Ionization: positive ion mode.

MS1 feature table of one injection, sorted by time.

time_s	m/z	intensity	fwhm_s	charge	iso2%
1031	802.799	3.5e1	4	-	-
1031	444.344	2.7e1	8	-	-
1032	702.681	5.5e1	19	-	-
1032	482.469	5.3e1	4	-	-
1032	508.482	5.2e1	7	-	-
1032	706.707	4.8e1	2	-	-
1032	675.657	4.0e1	4	-	-
1032	643.598	3.5e1	4	-	-
1032	438.392	2.3e1	5	-	-
1032	503.433	1.6e1	9	-	-
1032	1110.804	1.6e1	4	-	-
1032	656.603	6.8e1	6	-	-
1032	753.422	6.6e1	6	1	-
1032	628.572	6.3e1	7	-	-
1032	670.627	5.3e1	13	-	-
1032	645.593	5.2e1	5	-	-
1032	714.695	3.9e1	4	-	-
1032	401.947	3.5e1	3	-	-
1032	518.465	3.1e1	3	-	-
1032	103.958	3.0e1	9	-	-
1032	681.699	2.7e1	6	-	-
1032	870.766	2.6e1	10	-	-
1032	557.470	2.4e1	5	-	-
1032	490.427	1.7e1	4	-	-
1033	422.337	6.7e1	7	-	-
1033	553.541	6.2e1	3	-	-
1033	577.546	6.0e1	10	-	-
1033	531.383	5.3e1	12	-	-
1033	1083.769	4.8e1	8	-	-
1033	1084.751	3.2e1	5	-	-
1033	809.857	2.7e1	7	-	-
1033	454.435	2.7e1	5	-	-
1033	486.497	2.0e1	3	-	-
1033	612.643	4.1e1	3	-	-
1033	521.485	3.9e1	3	-	-
1033	683.640	3.2e1	9	-	-
1033	727.689	1.9e1	3	-	-
1033	149.933	1.7e1	7	-	-
1034	581.587	6.6e1	5	-	-
1034	591.566	6.1e1	5	-	-
1034	572.516	6.0e1	15	-	-
1034	539.536	5.7e1	12	-	-
1034	525.510	5.5e1	2	-	-
1034	684.647	4.1e1	5	-	-
1034	659.622	3.8e1	6	-	-
1034	615.558	3.8e1	5	-	-
1034	716.705	3.7e1	6	-	-
1034	313.234	2.4e1	5	-	-
1034	740.717	2.0e1	6	-	-
1034	705.812	1.9e1	5	-	-
1034	597.611	5.9e1	16	-	-
1034	629.565	3.5e1	6	-	-
1034	619.436	3.1e1	7	-	-
1034	468.446	3.0e1	13	-	-
1034	773.811	2.0e1	5	-	-
1034	197.973	1.7e1	4	-	-
1034	102.127	1.5e1	8	-	-
1034	635.871	1.3e1	5	-	-
1034	458.447	1.3e1	5	-	-
1035	496.475	6.0e1	12	1	-
1035	692.690	5.9e1	7	-	-
1035	670.617	4.7e1	6	-	-
1035	556.574	4.1e1	4	-	-
1035	470.476	2.5e1	6	-	-
1035	634.877	6.6e1	18	-	-
1035	512.518	6.5e1	17	-	-
1035	639.654	3.6e1	6	-	-
1035	124.086	1.2e1	4	-	-
1036	413.278	5.5e1	3	-	-
1036	679.686	3.8e1	11	-	-
1036	643.595	3.4e1	5	-	-
1036	698.229	2.4e1	6	-	-
1036	529.433	1.9e1	5	-	-
1036	688.664	6.7e1	4	-	-
1036	520.485	5.4e1	10	-	-
1036	583.596	5.1e1	6	-	-
1036	626.563	4.3e1	4	-	-
1036	612.540	3.7e1	5	-	-
1036	559.491	3.3e1	9	-	-
1036	684.205	3.1e1	8	-	-
1036	719.724	2.6e1	8	-	-
1036	746.749	2.5e1	5	-	-
1036	294.944	1.5e1	4	-	-
1037	523.494	4.4e1	10	-	-
1037	518.464	3.8e1	5	-	-
1037	673.637	3.6e1	7	-	-
1037	599.518	3.2e1	3	-	-
1037	613.530	2.6e1	7	-	-
1037	637.637	6.4e1	30	-	-
1037	551.533	5.9e1	15	-	-
1037	532.480	5.9e1	3	-	-
1037	569.580	4.4e1	7	-	-
1037	675.645	3.8e1	5	-	-
1037	533.490	3.7e1	5	-	-
1037	511.497	3.5e1	4	-	-
1037	528.549	3.5e1	12	-	-
1037	666.811	2.5e1	4	-	-
1037	102.092	2.1e1	5	-	-
1037	760.801	1.6e1	6	-	-
1038	678.679	6.8e1	10	-	-
1038	565.545	6.3e1	36	-	-
1038	584.605	5.3e1	5	-	-
1038	558.499	4.7e1	8	-	-
1038	665.682	4.3e1	6	-	-
1038	714.681	3.5e1	5	-	-
1038	369.288	1.6e1	5	-	-
1038	551.524	5.9e1	9	-	-
1038	570.478	4.5e1	14	-	-
1038	480.450	3.9e1	4	-	-
1038	601.551	3.9e1	4	-	-
1038	938.772	2.4e1	12	-	-
1038	742.696	2.1e1	5	-	-
1038	517.445	2.0e1	5	-	-
1039	702.858	6.5e1	15	-	-
1039	494.468	3.9e1	4	-	-
1039	587.524	3.9e1	6	-	-
1039	654.665	3.3e1	4	-	-
1039	728.704	3.1e1	5	-	-
1039	186.150	3.0e1	8	-	-
1039	571.494	3.0e1	5	-	-
1039	341.263	2.6e1	7	-	-
1039	483.470	1.9e1	4	-	-
1039	619.601	6.4e1	4	-	-
1039	838.836	4.7e1	10	-	-
1039	706.713	4.5e1	5	-	-
1039	667.652	3.2e1	3	-	-
1039	974.807	2.8e1	5	-	-
1039	470.464	2.4e1	9	-	-
1039	567.885	1.2e1	5	-	-
1040	614.567	5.9e1	13	-	-
1040	531.390	5.9e1	8	-	-
1040	702.676	5.7e1	8	-	-
1040	600.540	5.6e1	5	-	-
1040	651.653	5.2e1	4	-	-
1040	645.612	4.7e1	9	-	-
1040	537.508	4.3e1	3	-	-
1040	511.493	3.6e1	7	-	-
1040	575.409	3.4e1	6	-	-
1040	599.533	2.9e1	4	-	-
1040	710.650	2.3e1	4	-	-
1040	530.846	2.2e1	7	-	-
1040	170.093	1.2e1	3	-	-
1040	649.638	6.1e1	7	-	-
1040	586.521	4.2e1	7	-	-
1040	715.700	2.5e1	4	-	-
1040	735.766	2.4e1	4	-	-
1040	505.447	1.7e1	8	-	-
1040	499.508	1.6e1	3	-	-
1041	567.568	6.2e1	12	-	-
1041	718.714	4.7e1	8	-	-
1041	663.461	4.4e1	4	-	-
1041	641.572	2.9e1	6	-	-
1041	673.887	2.8e1	8	-	-
1041	468.886	1.2e1	6	-	-
1041	593.583	6.7e1	8	-	-
1041	546.493	6.1e1	8	-	-
1041	575.527	4.9e1	5	-	-
1041	668.617	4.5e1	3	-	-
1041	615.547	4.4e1	6	-	-
1041	542.563	4.3e1	3	-	-
1041	561.509	4.3e1	3	-	-
1041	401.934	3.6e1	8	-	-
1041	514.536	3.4e1	8	-	-
1041	545.466	3.3e1	7	-	-
1041	509.480	3.3e1	10	-	-
1041	687.655	3.1e1	5	-	-
1041	726.691	2.7e1	10	-	-
1041	136.022	1.7e1	6	-	-
1042	560.516	6.3e1	9	-	-
1042	556.584	4.8e1	3	-	-
1042	492.454	3.9e1	25	-	-
1042	513.520	2.8e1	6	-	-
1042	413.270	5.2e1	6	-	-
1042	698.649	4.6e1	14	-	-
1042	537.916	3.8e1	18	-	-
1042	677.663	3.7e1	7	-	-
1042	446.882	1.1e1	3	-	-
1043	770.836	6.4e1	19	-	-
1043	704.689	5.6e1	7	-	-
1043	631.595	5.2e1	5	-	-
1043	482.455	3.9e1	6	-	-
1043	703.680	3.8e1	6	-	-
1043	689.663	3.7e1	5	-	-
1043	464.425	2.3e1	5	-	-
1043	661.633	5.7e1	8	-	-
1043	603.555	5.0e1	45	-	-
1043	406.335	4.2e1	4	-	-
1043	573.504	3.6e1	4	-	-
1043	488.383	3.6e1	3	-	-
1043	504.448	2.8e1	11	-	-
1043	877.837	2.5e1	10	-	-
1043	478.436	2.5e1	8	-	-
1043	685.643	2.5e1	5	-	-
1044	692.693	6.0e1	12	-	-
1044	700.668	4.8e1	8	-	-
1044	561.512	4.4e1	9	-	-
1044	719.709	2.4e1	3	-	-
1044	712.666	2.3e1	5	-	-
1044	313.232	2.1e1	10	-	-
1044	541.429	1.9e1	5	-	-
1044	673.644	3.7e1	4	-	-
1044	730.704	3.3e1	4	-	-
1044	414.275	1.1e1	6	-	-
1045	686.654	6.2e1	19	-	-
1045	553.548	5.9e1	8	-	-
1045	586.529	5.8e1	13	-	-
1045	399.313	5.8e1	8	-	-
1045	413.277	5.7e1	5	-	-
1045	645.606	5.3e1	4	-	-
1045	555.561	4.8e1	4	-	-
1045	659.625	4.5e1	11	-	-
1045	575.422	3.4e1	4	-	-
1045	516.452	2.6e1	7	-	-
1045	663.450	2.6e1	4	-	-
1045	633.600	5.7e1	8	-	-
1045	494.463	4.4e1	7	-	-
1045	561.502	4.2e1	5	-	-
1045	541.548	4.0e1	9	-	-
1045	605.894	3.8e1	5	-	-
1045	684.656	3.6e1	4	-	-
1045	694.725	3.6e1	5	-	-
1045	533.472	3.4e1	6	-	-
1045	809.864	2.5e1	7	-	-
1045	841.785	2.0e1	5	-	-
1045	527.409	1.8e1	7	-	-
1045	414.275	1.1e1	6	-	-
1046	508.483	6.0e1	12	-	-
1046	498.495	4.5e1	6	-	-
1046	701.663	2.8e1	6	-	-
1046	529.436	2.4e1	6	-	-
1046	102.088	2.2e1	15	-	-
1046	567.898	1.4e1	3	-	-
1046	672.636	6.5e1	14	-	-
1046	734.768	5.1e1	6	-	-
1046	537.516	4.7e1	5	-	-
1046	682.633	4.3e1	4	-	-
1046	528.554	4.0e1	4	-	-
1046	741.878	3.6e1	12	-	-
1046	733.539	2.9e1	5	-	-
1047	510.501	6.3e1	6	-	-
1047	647.630	6.0e1	12	-	-
1047	569.576	4.8e1	6	-	-
1047	469.929	4.7e1	6	-	-
1047	422.338	3.6e1	3	-	-
1047	696.664	3.5e1	4	-	-
1047	730.717	3.3e1	2	-	-
1047	500.517	3.0e1	9	-	-
1047	717.678	2.3e1	3	-	-
1047	1006.750	2.0e1	6	-	-
1047	731.703	1.6e1	4	-	-
1047	591.561	6.2e1	7	-	-
1047	684.633	5.1e1	5	-	-
1047	572.509	4.9e1	22	-	-
1047	714.681	4.3e1	9	-	-
1047	518.470	3.7e1	12	-	-
1047	742.726	1.9e1	4	-	-
1047	503.431	1.7e1	5	-	-
1047	327.246	1.4e1	5	-	-
1048	605.578	6.6e1	13	-	-
1048	675.655	4.4e1	13	-	-
1048	653.670	4.0e1	6	-	-
1048	401.939	3.7e1	5	-	-
1048	748.768	1.8e1	6	-	-
1048	607.594	6.8e1	6	-	-
1048	635.623	6.6e1	5	-	-
1048	702.864	6.0e1	9	-	-
1048	689.678	4.6e1	19	-	-
1048	700.667	4.6e1	11	-	-
1048	544.478	3.4e1	8	-	-
1048	671.626	2.8e1	6	-	-
1048	447.900	1.6e1	5	-	-
1049	510.495	6.4e1	6	-	-
1049	623.625	6.1e1	7	-	-
1049	617.577	4.6e1	5	-	-
1049	673.895	3.9e1	6	-	-
1049	338.342	3.3e1	6	-	-
1049	519.463	2.8e1	3	-	-
1049	470.477	2.6e1	4	-	-
1049	611.621	5.6e1	4	-	-
1049	651.659	5.2e1	3	-	-
1049	559.493	3.8e1	5	-	-
1049	657.606	3.6e1	5	-	-
1049	521.486	3.2e1	4	-	-
1049	341.263	2.0e1	5	-	-
1049	107.966	1.4e1	2	-	-
1050	633.617	6.4e1	8	-	-
1050	577.543	5.9e1	13	-	-
1050	677.665	5.4e1	5	-	-
1050	640.568	5.1e1	9	-	-
1050	625.642	4.6e1	5	-	-
1050	535.489	3.2e1	3	-	-
1050	533.487	2.8e1	4	-	-
1050	545.475	2.7e1	3	-	-
1050	613.625	2.6e1	4	-	-
1050	357.257	1.6e1	4	-	-
1050	476.427	1.6e1	4	-	-
1050	649.636	6.1e1	8	-	-
1050	663.663	5.3e1	9	-	-
1050	572.519	5.1e1	4	-	-
1050	129.988	4.5e1	22	-	-
1050	509.477	3.2e1	3	-	-
1050	507.466	2.7e1	7	-	-
1050	495.471	2.7e1	6	-	-
1050	513.515	2.5e1	5	-	-
1050	462.394	1.9e1	8	-	-
1050	393.296	1.8e1	4	-	-
1050	436.392	1.8e1	4	-	-
1051	551.536	6.4e1	4	-	-
1051	702.686	5.1e1	14	-	-
1051	680.692	5.0e1	16	-	-
1051	583.600	5.0e1	5	-	-
1051	639.659	3.7e1	8	-	-
1051	504.445	3.0e1	7	-	-
1051	464.409	2.8e1	7	-	-
1051	726.681	2.6e1	3	-	-
1051	481.456	2.6e1	11	-	-
1051	472.494	2.4e1	3	-	-
1051	147.931	2.1e1	7	-	-
1051	733.737	1.8e1	5	-	-
1051	170.096	1.2e1	4	-	-
1051	652.672	6.7e1	7	-	-
1051	567.559	6.3e1	18	-	-
1051	484.481	3.0e1	8	-	-
1051	470.463	2.4e1	3	-	-
1051	1074.736	1.6e1	2	-	-
1052	563.531	6.0e1	23	-	-
1052	498.501	4.5e1	5	-	-
1052	541.551	4.5e1	4	-	-
1052	556.577	3.8e1	8	-	-
1052	497.484	3.2e1	10	-	-
1052	712.653	2.8e1	7	-	-
1052	696.633	2.8e1	9	-	-
1052	553.545	5.2e1	3	-	-
1052	520.480	5.1e1	11	-	-
1052	506.467	4.2e1	5	-	-
1052	587.532	3.7e1	11	-	-
1052	533.476	3.6e1	8	-	-
1052	521.472	3.1e1	4	-	-
1052	732.733	2.9e1	8	-	-
1052	326.879	2.7e1	4	-	-
1052	701.688	2.3e1	5	-	-
1053	635.630	6.8e1	9	-	-
1053	678.686	6.4e1	9	-	-
1053	549.513	6.2e1	25	-	-
1053	623.634	5.9e1	3	-	-
1053	496.486	5.7e1	13	-	-
1053	561.510	4.7e1	4	-	-
1053	547.503	3.8e1	8	-	-
1053	425.365	3.1e1	3	-	-
1053	655.592	2.3e1	3	-	-
1053	607.473	1.8e1	4	-	-
1053	531.375	1.6e1	4	-	-
1053	909.764	1.4e1	4	-	-
1053	631.588	5.7e1	10	-	-
1053	569.584	5.0e1	7	-	-
1053	611.635	4.8e1	4	-	-
1053	421.331	4.6e1	8	-	-
1053	809.845	3.2e1	4	-	-
1053	715.696	3.0e1	4	-	-
1053	518.454	3.0e1	3	-	-
1053	669.596	2.7e1	5	-	-
1053	128.952	1.9e1	5	-	-
1054	672.632	5.5e1	4	-	-
1054	625.643	5.1e1	15	-	-
1054	718.728	3.7e1	4	-	-
1054	480.452	3.5e1	6	-	-
1054	687.654	3.5e1	7	-	-
1054	509.485	3.2e1	8	-	-
1054	719.700	2.5e1	8	-	-
1054	381.335	1.7e1	3	-	-
1054	522.501	5.6e1	4	-	-
1054	523.499	4.1e1	4	-	-
1054	530.838	2.6e1	5	-	-
1054	149.931	2.1e1	10	-	-
1055	724.667	2.2e1	5	-	-
1055	529.434	2.2e1	4	-	-
1055	497.490	2.7e1	4	-	-
1055	486.492	1.4e1	6	-	-
1055	197.970	1.4e1	4	-	-
1056	692.713	4.4e1	3	-	-
1056	577.557	3.9e1	4	-	-
1056	671.614	3.4e1	5	-	-
1056	691.692	2.8e1	5	-	-
1056	355.282	2.6e1	3	-	-
1056	504.458	2.6e1	4	-	-
1056	651.850	1.6e1	3	-	-
1056	112.112	1.3e1	4	-	-
1056	551.536	4.9e1	6	-	-
1056	781.180	4.5e1	3	1	-
1056	171.186	4.1e1	3	-	-
1056	102.127	3.6e1	4	-	-
1056	338.337	2.6e1	4	-	-
1056	736.758	1.9e1	3	-	-
1056	762.796	1.4e1	5	-	-
1056	429.305	1.4e1	5	-	-
1057	658.629	5.6e1	4	-	-
1057	406.337	5.0e1	4	-	-
1057	603.561	4.0e1	3	-	-
1057	665.676	3.2e1	6	-	-
1057	503.413	1.4e1	2	-	-
